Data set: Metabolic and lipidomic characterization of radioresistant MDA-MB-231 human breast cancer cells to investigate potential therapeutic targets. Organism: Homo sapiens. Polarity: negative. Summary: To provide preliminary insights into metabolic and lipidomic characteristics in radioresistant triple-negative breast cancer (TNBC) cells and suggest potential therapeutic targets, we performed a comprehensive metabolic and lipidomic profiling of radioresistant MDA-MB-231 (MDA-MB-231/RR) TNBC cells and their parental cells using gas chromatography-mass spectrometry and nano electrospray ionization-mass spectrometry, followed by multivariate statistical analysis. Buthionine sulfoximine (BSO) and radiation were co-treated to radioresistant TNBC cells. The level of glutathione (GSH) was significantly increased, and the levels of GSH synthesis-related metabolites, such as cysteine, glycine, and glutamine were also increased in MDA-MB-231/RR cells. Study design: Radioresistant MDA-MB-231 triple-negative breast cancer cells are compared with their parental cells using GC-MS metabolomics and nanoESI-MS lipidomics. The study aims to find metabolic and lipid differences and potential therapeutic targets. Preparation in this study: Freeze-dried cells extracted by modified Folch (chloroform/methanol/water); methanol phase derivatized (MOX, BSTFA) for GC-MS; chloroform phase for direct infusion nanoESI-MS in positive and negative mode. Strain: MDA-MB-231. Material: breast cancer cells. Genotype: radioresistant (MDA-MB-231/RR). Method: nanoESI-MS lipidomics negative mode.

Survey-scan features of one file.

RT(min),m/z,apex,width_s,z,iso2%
1.79,1063.7,5.6e3,7,-,-
1.79,632.7,5.3e3,6,-,-
1.79,834.4,4.8e3,15,-,-
1.79,509.0,4.4e3,6,-,-
1.79,1040.0,3.7e3,12,-,-
1.79,578.7,3.6e3,3,-,-
1.79,721.6,3.4e3,4,-,-
1.79,1089.6,3.3e3,5,-,-
1.79,803.3,3.0e3,2,-,-
1.79,1105.9,3.0e3,1,-,-
1.79,1096.7,2.9e3,2,-,-
1.79,1064.5,6.2e3,4,-,-
1.79,635.9,3.8e3,6,-,-
1.79,605.8,3.7e3,4,-,-
1.79,616.5,5.4e3,2,-,-
1.79,1059.2,4.7e3,3,-,-
1.79,1062.9,4.5e3,6,-,-
1.79,588.9,4.4e3,7,-,-
1.79,598.2,4.2e3,5,-,-
1.79,762.5,4.2e3,9,-,-
1.79,804.6,4.0e3,8,-,-
1.79,1042.5,4.0e3,4,-,-
1.79,862.6,3.2e3,5,-,-
1.79,539.1,7.0e3,5,-,-
1.79,1066.4,6.7e3,17,-,-
1.79,834.6,5.2e3,6,-,-
1.79,1040.1,4.9e3,11,-,-
1.79,511.0,4.7e3,11,-,-
1.79,580.8,4.5e3,12,-,-
1.79,864.5,3.7e3,7,-,-
1.79,816.3,3.5e3,4,-,-
1.79,1078.6,3.3e3,8,-,-
1.79,588.0,6.3e3,10,-,-
1.79,538.1,5.2e3,6,-,-
1.79,576.0,5.1e3,8,-,-
1.79,819.6,4.3e3,3,-,-
1.79,581.1,4.1e3,4,-,-
1.79,1063.1,4.1e3,11,-,-
1.79,746.5,3.9e3,3,-,-
1.79,638.1,3.8e3,11,-,-
1.79,656.1,3.4e3,7,1,-
1.79,1014.4,3.1e3,5,-,-
1.80,805.5,6.6e3,5,-,-
1.80,634.9,3.6e3,7,-,-
1.80,845.4,3.4e3,5,-,-
1.80,633.7,3.1e3,5,-,-
1.80,1090.7,3.1e3,2,-,-
1.80,595.0,6.5e3,6,-,-
1.80,757.7,5.9e3,3,-,-
1.80,1086.5,3.7e3,9,-,-
1.80,764.5,3.4e3,5,-,-
1.80,1093.3,3.3e3,2,1,-
1.80,629.6,3.1e3,3,-,-
1.80,623.9,3.1e3,4,-,-
1.80,830.8,3.5e3,3,-,-
1.80,1014.6,3.4e3,4,-,-
1.80,648.2,3.3e3,9,-,-
1.80,744.6,3.0e3,6,-,-
1.80,792.4,2.9e3,4,-,-
1.80,590.1,6.3e3,9,-,-
1.80,784.0,6.2e3,14,-,-
1.80,1040.7,5.3e3,6,-,-
1.80,1084.3,3.5e3,3,-,-
1.80,1054.1,2.9e3,1,1,-
1.80,593.6,6.6e3,1,-,-
1.80,818.4,6.4e3,6,1,-
1.80,784.1,6.4e3,20,-,-
1.80,592.2,6.0e3,4,-,-
1.80,632.2,5.3e3,11,-,-
1.80,1040.5,4.9e3,10,-,-
1.80,577.2,4.0e3,6,-,-
1.80,1037.1,3.7e3,8,-,-
1.81,632.8,5.3e3,11,-,-
1.81,1087.8,4.4e3,4,-,-
1.81,630.3,4.2e3,1,-,-
1.81,642.3,3.9e3,2,-,-
1.81,599.3,3.8e3,7,-,-
1.81,1041.1,3.4e3,5,-,-
1.81,817.2,3.0e3,2,-,-
1.81,579.1,4.5e3,6,-,-
1.81,1038.7,3.7e3,5,-,-
1.81,830.3,3.5e3,11,-,-
1.81,767.5,3.0e3,2,-,-
1.81,1056.6,2.9e3,3,-,-
1.81,861.6,4.7e3,5,-,-
1.81,576.4,4.0e3,2,-,-
1.81,1038.4,3.7e3,7,-,-
1.81,628.2,3.0e3,6,-,-
1.81,580.3,5.9e3,1,-,-
1.81,1062.0,5.1e3,6,-,-
1.81,1035.3,3.8e3,4,-,-
1.81,534.3,3.6e3,8,-,-
1.81,811.0,3.5e3,4,-,-
1.81,772.0,3.4e3,2,-,-
1.81,628.3,3.1e3,5,-,-
1.81,1082.4,3.1e3,4,-,-
1.81,1061.9,3.1e3,5,-,-
1.81,654.0,3.1e3,4,-,-
1.81,817.4,3.0e3,3,-,-
1.82,1068.4,5.7e3,15,-,-
1.82,625.9,3.7e3,7,-,-
1.82,641.2,2.9e3,5,-,-
1.82,833.3,5.4e3,13,-,-
1.82,775.5,4.3e3,9,-,-
1.82,605.9,4.1e3,5,-,-
1.82,812.4,3.8e3,6,-,-
1.82,1053.7,3.0e3,5,1,-
1.82,582.9,6.8e3,2,-,-
1.82,614.1,6.5e3,5,-,-
1.82,568.5,5.0e3,1,-,-
1.82,560.4,4.1e3,1,-,-
1.82,791.4,3.8e3,8,-,-
1.82,569.1,3.5e3,9,-,-
1.82,650.2,3.0e3,2,-,-
1.82,831.9,5.1e3,14,-,-
1.82,814.3,3.7e3,3,-,-
1.82,595.7,3.6e3,1,-,-
1.82,1097.2,3.2e3,1,1,-
1.82,625.3,3.0e3,6,-,-
1.82,614.1,6.9e3,5,-,-
1.82,1065.2,5.7e3,15,-,-
1.82,630.0,5.3e3,6,-,-
1.82,863.6,4.5e3,4,-,-
1.82,764.4,4.1e3,3,-,-
1.82,624.2,4.1e3,11,-,-
1.82,643.2,3.4e3,5,-,-
1.82,404.1,3.0e3,4,-,-
1.83,559.3,5.9e3,1,-,-
1.83,630.9,5.3e3,8,-,-
1.83,556.6,4.7e3,7,-,-
1.83,634.0,4.5e3,8,-,-
1.83,1056.4,3.4e3,2,-,-
1.83,1054.7,3.3e3,1,-,-
1.83,1091.3,3.1e3,5,-,-
1.83,883.5,2.9e3,1,1,-
1.83,1043.3,2.9e3,3,-,-
1.83,595.5,5.2e3,4,-,-
1.83,721.5,4.0e3,4,-,-
1.83,1034.4,3.3e3,2,-,-
1.83,1012.5,3.1e3,4,-,-
1.83,638.5,3.1e3,2,-,-
1.83,811.5,3.0e3,12,-,-
1.83,820.3,3.0e3,9,-,-
1.83,539.0,6.1e3,6,-,-
1.83,560.7,5.4e3,1,-,-
1.83,617.0,5.3e3,9,-,-
1.83,614.6,4.0e3,2,-,-
1.83,1060.8,3.8e3,9,-,-
1.83,640.4,3.5e3,2,-,-
1.83,1012.8,3.4e3,4,-,-
1.83,1056.2,3.3e3,6,-,-
1.83,1045.7,3.0e3,1,-,-
1.83,844.5,3.0e3,2,-,-
1.83,506.9,2.9e3,1,-,-
1.83,612.9,5.3e3,1,-,-
1.83,592.1,6.8e3,3,-,-
1.83,667.2,5.9e3,2,-,-
1.83,580.6,4.4e3,4,-,-
1.83,638.0,3.5e3,8,-,-
1.83,861.6,3.2e3,4,-,-
1.83,732.2,3.2e3,2,-,-
1.83,1070.6,3.1e3,1,-,-
1.84,511.0,6.1e3,2,-,-
1.84,578.3,5.8e3,2,-,-
1.84,615.0,5.0e3,5,-,-
1.84,783.5,4.5e3,1,-,-
1.84,844.4,4.1e3,10,-,-
1.84,792.4,3.8e3,2,-,-
1.84,1043.6,3.4e3,9,-,-
1.84,654.9,3.3e3,7,-,-
1.84,602.1,3.1e3,5,-,-
1.84,790.4,7.1e3,8,-,-
1.84,630.2,4.7e3,4,-,-
1.84,550.9,3.9e3,4,-,-
1.84,774.4,3.7e3,5,-,-
1.84,781.6,3.5e3,1,-,-
1.84,549.1,3.4e3,11,-,-
1.84,1055.4,3.4e3,5,-,-
1.84,637.0,3.1e3,4,-,-
1.84,666.2,6.2e3,1,-,-
1.84,1066.0,5.7e3,1,-,-
1.84,819.4,4.9e3,2,-,-
1.84,766.5,4.0e3,3,1,-
1.84,1060.2,3.9e3,2,1,-
1.84,1089.9,3.0e3,3,-,-
1.84,763.4,2.9e3,3,-,-
1.84,759.0,6.6e3,7,-,-
1.84,1066.9,6.6e3,18,-,-
1.84,747.7,5.8e3,2,-,-
1.84,549.7,3.8e3,2,-,-
1.84,1083.2,3.4e3,9,1,-
1.84,746.6,3.3e3,3,-,-
1.84,1037.3,3.0e3,3,-,-
1.84,1013.7,2.9e3,2,-,-
1.85,550.1,5.4e3,7,-,-
1.85,1069.0,4.9e3,3,-,-
1.85,538.5,4.9e3,5,-,-
1.85,600.1,4.8e3,10,-,-
1.85,589.7,4.6e3,4,-,-
1.85,1038.5,4.3e3,2,-,-
1.85,601.2,3.2e3,2,-,-
1.85,816.4,3.1e3,3,-,-
1.85,1058.4,3.1e3,2,-,-
1.85,784.4,6.0e3,2,-,-
1.85,887.6,5.5e3,4,-,-
1.85,750.6,4.3e3,1,1,-
1.85,1064.5,3.5e3,2,-,-
1.85,830.5,3.3e3,3,-,-
1.85,761.5,7.1e3,2,1,-
1.85,748.6,5.5e3,4,-,-
1.85,632.2,5.0e3,6,-,-
1.85,1088.5,4.6e3,14,-,-
1.85,1041.4,4.6e3,14,-,-
1.85,540.0,4.0e3,9,-,-
1.85,1058.3,3.9e3,8,-,-
1.85,639.8,3.6e3,3,-,-
1.85,1039.2,3.6e3,2,-,-
1.85,811.2,3.2e3,4,-,-
1.85,611.7,5.8e3,2,-,-
1.85,550.1,5.0e3,7,-,-
1.85,540.1,4.6e3,5,-,-
1.85,1037.7,4.3e3,6,-,-
1.85,1069.4,4.2e3,10,-,-
1.85,510.5,3.6e3,1,-,-
1.85,766.6,3.5e3,6,-,-
1.85,811.6,3.5e3,5,-,-
1.85,614.7,3.4e3,5,-,-
1.85,756.1,3.4e3,5,-,-
1.85,718.6,6.6e3,5,-,-
1.85,757.8,6.2e3,2,-,-
1.85,576.2,5.0e3,3,-,-
1.85,1084.7,3.9e3,5,-,-
1.86,818.4,6.9e3,5,-,-
1.86,750.6,4.4e3,9,-,-
1.86,1088.5,4.2e3,7,-,-
1.86,404.2,3.6e3,7,-,-
1.86,1042.7,3.3e3,11,-,-
1.86,820.5,3.1e3,3,-,-
1.86,1112.4,2.9e3,4,-,-
1.86,561.7,5.8e3,1,-,-
1.86,630.9,5.5e3,7,-,-
1.86,508.9,4.4e3,4,-,-
1.86,641.0,4.2e3,6,-,-
1.86,776.6,3.3e3,4,-,-
1.86,600.9,3.2e3,6,-,-
1.86,1099.6,3.2e3,3,-,-
1.86,592.0,5.9e3,6,-,-
1.86,560.6,4.8e3,1,-,-
1.86,1113.2,3.8e3,3,-,-
1.86,1052.8,3.8e3,2,-,-
1.86,747.2,3.6e3,2,-,-
1.86,604.7,3.4e3,12,-,-
1.86,859.6,3.2e3,3,-,-
1.86,511.4,3.1e3,1,-,-
1.86,644.0,3.0e3,4,-,-
1.86,1094.7,3.0e3,4,-,-
1.86,617.0,6.0e3,7,-,-
1.86,631.7,4.9e3,1,-,-
1.86,1084.3,3.0e3,4,-,-
1.86,567.2,5.6e3,3,-,-
1.86,1064.8,5.3e3,5,-,-
1.86,588.5,5.1e3,4,-,-
1.86,511.1,4.9e3,10,-,-
1.86,1087.6,4.0e3,9,-,-
1.86,577.1,3.9e3,5,-,-
1.86,1060.2,3.9e3,7,-,-
1.86,605.0,3.7e3,12,-,-
1.86,1036.0,2.9e3,2,-,-
1.87,836.8,3.7e3,1,-,-
1.87,720.6,3.4e3,5,-,-
1.87,617.9,5.2e3,5,-,-
1.87,611.5,5.0e3,1,-,-
1.87,1062.4,3.8e3,4,-,-
1.87,776.4,3.8e3,10,1,-
1.87,1089.4,3.7e3,14,1,-
1.87,1028.7,3.4e3,6,-,-
1.87,716.6,3.3e3,8,-,-
1.87,635.1,3.3e3,7,-,-
1.87,628.0,3.1e3,4,-,-
1.87,803.6,3.0e3,2,-,-
1.87,886.5,6.1e3,7,-,-
1.87,609.4,5.9e3,2,-,-
1.87,606.2,5.0e3,3,-,-
1.87,886.3,4.5e3,2,-,-
1.87,1110.4,3.5e3,6,-,-
1.87,719.5,5.6e3,3,-,-
1.87,757.7,5.5e3,3,-,-
1.87,567.4,4.6e3,3,-,-
1.87,1054.9,3.7e3,2,1,-
1.87,605.8,3.4e3,5,-,-
1.87,844.4,3.3e3,4,-,-
1.87,1070.3,3.3e3,2,-,-
1.87,578.7,3.2e3,2,-,-
1.87,843.4,3.2e3,1,-,-
1.87,568.1,6.8e3,4,-,-
1.87,806.5,6.8e3,4,-,-
1.87,558.0,5.0e3,2,-,-
1.87,1041.3,4.5e3,1,-,-
1.88,536.3,6.7e3,7,-,-
1.88,615.1,4.2e3,5,-,-
1.88,1072.3,3.8e3,1,-,-
1.88,1083.5,3.3e3,7,-,-
1.88,1059.3,3.2e3,3,-,-
1.88,812.2,3.1e3,2,-,-
1.88,1050.3,3.0e3,2,-,-
1.88,1096.3,3.0e3,1,1,-
1.88,627.1,2.9e3,1,-,-
1.88,840.3,2.9e3,2,-,-
1.88,538.1,5.5e3,5,-,-
1.88,592.4,4.8e3,1,-,-
1.88,832.3,4.3e3,3,-,-
1.88,534.0,3.5e3,1,-,-
1.88,628.3,3.5e3,9,-,-
1.88,1092.5,3.1e3,2,-,-
1.88,1053.4,3.0e3,8,-,-
1.88,718.6,6.9e3,4,-,-
1.88,631.1,5.7e3,4,-,-
1.88,540.1,3.8e3,5,-,-
1.88,775.8,3.4e3,3,-,-
1.88,1044.5,3.1e3,1,-,-
1.88,716.5,2.9e3,6,-,-
1.88,556.9,5.1e3,10,-,-
1.88,804.5,4.1e3,6,-,-
1.88,551.3,4.1e3,5,-,-
1.88,553.1,4.0e3,8,-,-
1.88,1071.6,3.2e3,3,-,-
1.89,764.4,4.4e3,5,-,-
1.89,668.2,3.6e3,1,-,-
1.89,1113.9,3.3e3,5,-,-
1.89,861.6,3.2e3,1,-,-
1.89,864.5,3.0e3,2,-,-
1.89,635.3,3.0e3,2,-,-
1.89,1108.4,2.9e3,1,-,-
1.89,1068.7,5.4e3,2,1,-
1.89,1040.5,4.6e3,3,-,-
1.89,581.4,3.8e3,1,-,-
1.89,721.6,3.7e3,2,-,-
1.89,618.3,3.6e3,2,-,-
1.89,624.2,3.2e3,6,-,-
1.89,1039.1,3.1e3,2,-,-
1.89,842.4,3.1e3,4,-,-
1.89,809.3,6.9e3,1,-,-
1.89,784.7,6.7e3,2,-,-
1.89,667.2,4.4e3,1,-,-
1.89,811.1,4.0e3,3,-,-
1.89,534.0,3.9e3,3,-,-
1.89,861.4,3.7e3,3,-,-
1.89,764.6,3.1e3,1,-,-
1.89,569.3,3.1e3,5,-,-
1.89,607.5,6.7e3,5,-,-
1.89,810.8,4.6e3,2,-,-
1.89,1064.1,4.1e3,5,-,-
1.89,597.7,3.5e3,3,-,-
1.89,722.5,3.3e3,4,-,-
1.89,593.4,5.6e3,5,-,-
1.89,834.6,4.6e3,3,-,-
1.89,589.7,3.3e3,2,-,-
1.89,1054.2,3.3e3,14,-,-
1.89,1035.6,3.0e3,3,-,-
1.89,838.3,2.9e3,5,-,-
1.89,510.3,2.9e3,1,-,-
1.90,509.1,4.7e3,1,-,-
1.90,656.0,3.9e3,7,-,-
1.90,1085.2,3.9e3,16,-,-
1.90,887.8,3.9e3,1,1,-
1.90,845.4,3.6e3,6,-,-
1.90,540.0,3.6e3,3,-,-
1.90,622.0,3.2e3,6,-,-
1.90,1058.2,3.1e3,7,1,-
1.90,658.0,2.9e3,1,-,-
1.90,556.0,2.9e3,2,-,-
1.90,885.2,5.9e3,1,-,-
1.90,588.1,5.5e3,8,-,-
1.90,550.3,4.9e3,2,-,-
1.90,617.3,4.7e3,3,-,-
1.90,774.4,4.0e3,7,1,-
1.90,1034.1,3.7e3,1,1,-
1.90,576.6,3.5e3,1,-,-
1.90,811.4,3.3e3,1,-,-
1.90,1037.1,3.2e3,5,-,-
1.90,634.4,3.1e3,2,-,-
1.90,840.4,3.0e3,2,-,-
1.90,1087.3,2.9e3,2,-,-
1.90,757.3,4.1e3,7,-,-
1.90,656.3,3.4e3,3,-,-
1.90,510.2,3.0e3,11,-,-
1.90,589.0,4.1e3,9,-,-
1.90,1063.7,3.8e3,8,-,-
1.90,782.9,3.4e3,5,-,-
1.90,773.7,3.3e3,3,-,-
1.90,1081.3,2.9e3,2,-,-
1.90,749.7,2.9e3,4,-,-
1.90,550.1,6.7e3,3,-,-
1.90,836.3,3.9e3,2,1,-
1.90,820.5,3.3e3,2,-,-
1.91,863.5,4.5e3,5,1,-
1.91,538.5,4.0e3,4,-,-
1.91,577.0,3.1e3,5,-,-
1.91,761.7,6.1e3,4,-,-
1.91,759.1,5.8e3,3,-,-
